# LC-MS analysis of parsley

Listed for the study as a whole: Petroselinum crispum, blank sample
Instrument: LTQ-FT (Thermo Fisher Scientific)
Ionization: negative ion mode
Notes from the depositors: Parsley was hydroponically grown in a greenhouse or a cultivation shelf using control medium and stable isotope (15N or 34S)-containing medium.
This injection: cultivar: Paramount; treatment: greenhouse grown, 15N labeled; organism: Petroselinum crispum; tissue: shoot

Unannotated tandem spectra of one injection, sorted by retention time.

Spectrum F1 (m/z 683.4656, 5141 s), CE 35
245.0644 5
277.2391 100
279.3340 12
339.1580 6
453.3763 6
457.9107 8
595.3469 4
623.2154 5
639.1090 7
665.4762 9

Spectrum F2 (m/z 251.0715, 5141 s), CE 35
136.8842 20
158.9252 18
163.1826 22
168.1148 18
191.1989 51
207.1622 71
209.2556 18
223.1422 100
233.0554 62
235.0967 20

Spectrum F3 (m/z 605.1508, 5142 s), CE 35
269.1140 100
270.0600 1
311.0948 4
443.1688 5
455.1194 3
473.1524 34
545.2742 28
563.2615 66
569.2762 2

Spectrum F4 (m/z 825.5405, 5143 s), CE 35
280.1350 1
764.5137 1
766.4419 100
790.3426 2

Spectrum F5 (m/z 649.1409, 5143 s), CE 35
483.2665 2
549.2872 1
585.2850 3
590.4307 2
600.9002 5
603.0375 2
605.1897 100
627.9642 2
628.6778 2
630.7114 6

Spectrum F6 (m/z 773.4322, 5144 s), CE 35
343.1810 17
662.4503 15
671.1403 51
690.5203 12
711.1071 16
721.7849 13
728.2331 100
728.9649 31
729.9410 61
755.1544 19

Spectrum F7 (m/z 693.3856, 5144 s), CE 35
207.1210 7
249.2929 4
253.2038 6
299.2245 3
413.4904 7
443.2559 30
461.2633 100
524.4512 4
605.4795 3
675.3160 14

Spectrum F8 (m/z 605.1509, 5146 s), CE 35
269.0326 100
311.1301 4
431.3286 1
443.1489 5
473.2223 31
545.1909 28
559.3699 1
563.1330 64
569.2317 2
587.2719 1

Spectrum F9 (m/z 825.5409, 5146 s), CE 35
279.2808 3
766.4194 100
780.0046 3
795.6525 1
809.3071 1

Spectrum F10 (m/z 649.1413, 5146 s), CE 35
279.6944 1
587.6373 2
589.4993 4
603.1096 1
603.8889 4
605.1867 100
613.2471 1
620.9017 2
630.3760 4
631.3019 2

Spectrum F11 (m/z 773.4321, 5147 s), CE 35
441.8774 38
444.4059 31
553.4700 24
572.3863 43
600.2056 28
694.0696 100
702.1657 24
711.0449 37
727.8875 91
728.5256 75

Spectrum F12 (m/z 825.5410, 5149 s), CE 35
277.2262 2
279.2023 2
765.3886 100

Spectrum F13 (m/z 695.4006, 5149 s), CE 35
249.1546 39
250.3155 22
279.2095 29
442.4510 25
537.5251 34
566.6166 19
632.1042 100
652.1326 44
677.7715 55
678.4671 59

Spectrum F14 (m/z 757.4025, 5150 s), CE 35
394.9766 49
427.3307 100
491.2087 58
521.1011 90
661.6745 74
693.1217 94
711.5934 62
739.0967 58
739.7371 96
749.6140 58

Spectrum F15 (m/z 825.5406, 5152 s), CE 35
277.2982 1
764.8171 9
765.4222 100
779.5018 2

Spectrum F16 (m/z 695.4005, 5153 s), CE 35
249.2292 21
250.3048 19
442.4692 23
463.3904 62
464.4536 23
501.4226 28
538.4575 21
632.0438 72
677.7781 100
678.4418 43

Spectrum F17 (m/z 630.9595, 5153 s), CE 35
199.9449 81
281.1909 57
423.4368 53
431.0973 67
448.2649 96
563.2722 100
585.1472 77
586.4926 98
612.4518 63
613.4920 51

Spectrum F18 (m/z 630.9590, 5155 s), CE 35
200.1361 76
279.0446 44
280.2786 55
331.0054 100
431.1483 56
563.2750 58
585.4683 92
587.5013 64
606.3755 56
611.1570 53

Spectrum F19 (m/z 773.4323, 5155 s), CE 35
386.4554 35
497.2375 24
549.7684 33
700.7719 36
729.7103 73
731.7325 46
735.0492 53
753.6652 72
754.9346 100
759.3875 26

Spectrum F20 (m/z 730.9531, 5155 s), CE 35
281.0692 85
331.1425 73
360.1523 39
381.2170 41
438.4570 35
479.4226 56
495.5242 37
546.4991 100
580.1525 49
684.3776 54

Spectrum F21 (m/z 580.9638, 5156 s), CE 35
281.1771 61
318.9896 51
331.0110 100
381.1950 88
479.4120 39
517.4899 45
522.7087 57
544.2875 45
545.7667 46
563.3859 91

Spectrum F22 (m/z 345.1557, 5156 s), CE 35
112.8976 9
147.0295 10
158.9494 8
161.0172 64
183.0743 100
277.1890 30
281.0754 22
299.0570 11
301.0657 20
327.3264 75

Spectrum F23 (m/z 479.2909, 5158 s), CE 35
197.1352 1
281.2628 100

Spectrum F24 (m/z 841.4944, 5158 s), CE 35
397.8989 76
424.1602 78
731.9575 94
736.0671 75
738.0055 79
779.3013 67
782.8425 63
796.2853 83
798.1514 97
810.4581 100

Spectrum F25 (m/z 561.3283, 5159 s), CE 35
213.1875 1
234.9442 1
253.1712 9
279.2192 86
343.1263 2
392.9320 2
514.5407 11
515.2403 100
517.1865 1
543.2334 8

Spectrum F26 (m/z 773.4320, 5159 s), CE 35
421.3356 18
442.7245 22
459.3511 17
479.3303 20
661.5162 37
683.8052 54
729.5721 100
730.4006 27
755.3920 81
757.2981 41

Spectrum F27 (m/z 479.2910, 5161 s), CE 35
197.1006 2
281.2875 100

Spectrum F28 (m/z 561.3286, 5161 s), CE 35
253.1096 8
279.2272 78
475.1326 1
500.9144 1
515.1647 100
533.1776 1
542.8002 2
543.4175 2

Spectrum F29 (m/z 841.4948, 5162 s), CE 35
366.1718 35
415.1309 100
530.1934 29
734.8580 24
778.0255 24
796.4335 91
797.6178 35
798.4721 27
812.3452 45
823.1228 27

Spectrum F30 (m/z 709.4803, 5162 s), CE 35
279.2068 100
280.2357 32
429.1628 2
430.3979 2
447.2985 17
448.3081 3
691.7589 1
692.8032 2

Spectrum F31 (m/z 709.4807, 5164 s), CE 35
279.2042 100
280.3298 28
429.4561 1
447.2220 11
448.2881 6
650.6172 2
663.9631 1
690.8571 1

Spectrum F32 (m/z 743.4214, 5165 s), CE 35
255.2449 11
413.3491 3
415.2410 2
483.3947 5
487.1687 2
489.3610 1
505.2645 2
507.2351 100
507.8864 1
679.1170 1

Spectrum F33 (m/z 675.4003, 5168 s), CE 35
215.1595 51
279.3085 100
459.2203 9
477.3650 31
527.5662 6
531.1555 4
587.2574 6
603.1467 4
654.9973 17
657.0900 7

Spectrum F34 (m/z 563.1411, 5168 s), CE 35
253.0719 2
269.1419 100
279.2370 15
280.3033 26
310.8772 3
431.2364 19
443.2486 4
515.4451 10
516.1404 47
517.1817 3

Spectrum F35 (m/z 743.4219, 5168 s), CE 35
255.2784 13
277.3053 18
279.2846 17
413.1152 5
465.2631 2
483.3314 2
487.2621 3
505.3654 3
507.3024 100
675.2386 2

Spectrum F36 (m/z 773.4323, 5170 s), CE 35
255.2665 63
467.5003 53
473.5767 48
507.4338 52
601.3768 76
713.1865 59
727.0701 100
729.2678 77
754.8265 97
755.4666 69

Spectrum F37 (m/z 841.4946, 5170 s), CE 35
325.1478 44
675.4445 35
730.9457 59
757.0040 43
768.1094 48
781.3085 54
795.0058 68
796.7859 61
798.0197 53
823.8849 100

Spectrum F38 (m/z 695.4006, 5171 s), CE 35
209.1066 6
249.3139 5
279.2263 3
415.4424 3
441.3616 10
445.1708 4
537.3891 9
631.0206 100
651.3537 7
677.2323 30

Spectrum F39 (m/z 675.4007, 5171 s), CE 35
215.1921 100
279.3167 96
395.0789 7
459.2653 6
477.2144 48
547.2180 4
610.2892 5
612.9905 4
654.7770 10
657.5981 3

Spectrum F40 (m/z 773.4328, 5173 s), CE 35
599.3929 38
643.2318 67
681.0146 42
690.9396 32
695.3614 62
709.2590 30
726.9383 44
728.9023 100
750.4067 54
755.4114 40

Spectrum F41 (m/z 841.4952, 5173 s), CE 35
379.2992 27
397.3002 26
563.0710 100
616.2193 29
673.9559 29
756.1776 30
756.8815 74
781.4811 43
822.6708 44
823.3432 36

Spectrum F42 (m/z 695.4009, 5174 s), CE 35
277.3165 4
279.3174 4
415.3253 3
431.2187 3
441.4809 9
459.4198 3
631.0176 100
651.1306 7
676.6331 6
677.3057 16

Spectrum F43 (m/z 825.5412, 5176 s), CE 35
577.2275 1
765.2546 7
766.4931 100
780.5894 2
795.6132 1
808.3964 1

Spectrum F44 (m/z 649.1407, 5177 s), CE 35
388.6719 3
390.3489 2
448.3569 2
587.4214 6
603.1343 4
605.2410 100
613.3223 2
617.5091 2
629.2797 3
630.5466 6

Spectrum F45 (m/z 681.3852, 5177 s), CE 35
213.0560 8
249.2106 28
252.9764 10
281.1022 4
381.0685 4
431.2432 29
449.2220 100
636.9462 9
637.7707 4
663.2529 13

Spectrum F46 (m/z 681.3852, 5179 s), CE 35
213.0611 7
234.8297 4
249.1616 36
253.1918 7
280.9748 5
381.0345 3
431.2193 29
449.2740 100
637.1669 8
663.4279 10

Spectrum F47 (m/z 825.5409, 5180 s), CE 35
495.8842 2
762.1550 3
765.3474 7
766.3689 100
767.1536 2
780.0713 3
782.5242 1
783.8923 1
790.5795 3
805.8646 1

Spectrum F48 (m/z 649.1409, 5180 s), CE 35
443.5358 3
550.4926 3
563.5956 2
567.4406 2
586.5823 2
587.6216 2
603.4111 2
605.2944 100
617.3305 2
631.3780 4

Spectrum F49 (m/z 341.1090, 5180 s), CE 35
113.0153 11
143.0557 21
179.0347 77
182.9833 23
183.9823 21
297.1089 55
305.3198 11
322.2545 15
323.3496 100
325.2764 20

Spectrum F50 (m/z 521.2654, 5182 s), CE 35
152.9456 8
171.0519 2
433.3143 100
467.4496 2
475.1478 6
476.8813 5
477.7653 2
502.5596 5
503.3720 6
504.5015 4

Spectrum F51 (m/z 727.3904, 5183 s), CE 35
249.2823 11
431.2959 10
449.2679 6
533.3611 5
599.2163 5
663.3522 100
679.8851 10
681.3464 39
705.1275 8
709.5676 8

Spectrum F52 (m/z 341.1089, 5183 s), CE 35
112.9970 18
160.8434 16
178.9537 100
183.0938 23
184.0197 25
184.9079 19
279.2263 19
297.3117 50
322.3282 34
323.2255 86

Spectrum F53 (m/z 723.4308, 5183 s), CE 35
211.1275 100
253.3123 22
275.2624 65
293.2980 45
447.2197 67
491.1921 21
661.6077 23
663.0745 26
679.0880 65
705.4508 64

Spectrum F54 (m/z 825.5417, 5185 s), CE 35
279.3093 2
765.4479 100

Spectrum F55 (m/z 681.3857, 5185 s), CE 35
213.0284 11
235.2475 6
249.2434 35
250.2230 8
253.2196 5
287.2611 7
431.1927 32
432.2573 12
449.2333 100
450.3385 59

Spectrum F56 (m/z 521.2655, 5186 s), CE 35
152.9300 7
433.2546 100
434.0718 1
467.3120 1
475.3522 2
477.1616 3
502.4666 5
503.3437 6
504.4877 2
505.4279 2

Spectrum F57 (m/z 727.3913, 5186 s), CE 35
249.1864 23
413.1566 17
449.1821 8
579.4584 8
642.5405 19
643.2133 10
663.3019 100
667.4838 17
681.3517 67
709.3331 27

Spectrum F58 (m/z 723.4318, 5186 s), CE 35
211.1661 32
253.0988 46
255.2847 32
275.2304 40
293.1778 33
447.2339 100
529.1597 24
535.0921 19
678.9990 72
705.4301 54

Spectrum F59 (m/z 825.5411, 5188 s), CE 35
765.3632 100

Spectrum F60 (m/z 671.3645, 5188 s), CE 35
249.1466 38
393.3850 15
485.0643 70
565.4254 24
606.2446 17
607.1055 18
611.4509 15
624.2764 14
625.1702 100
627.2219 61
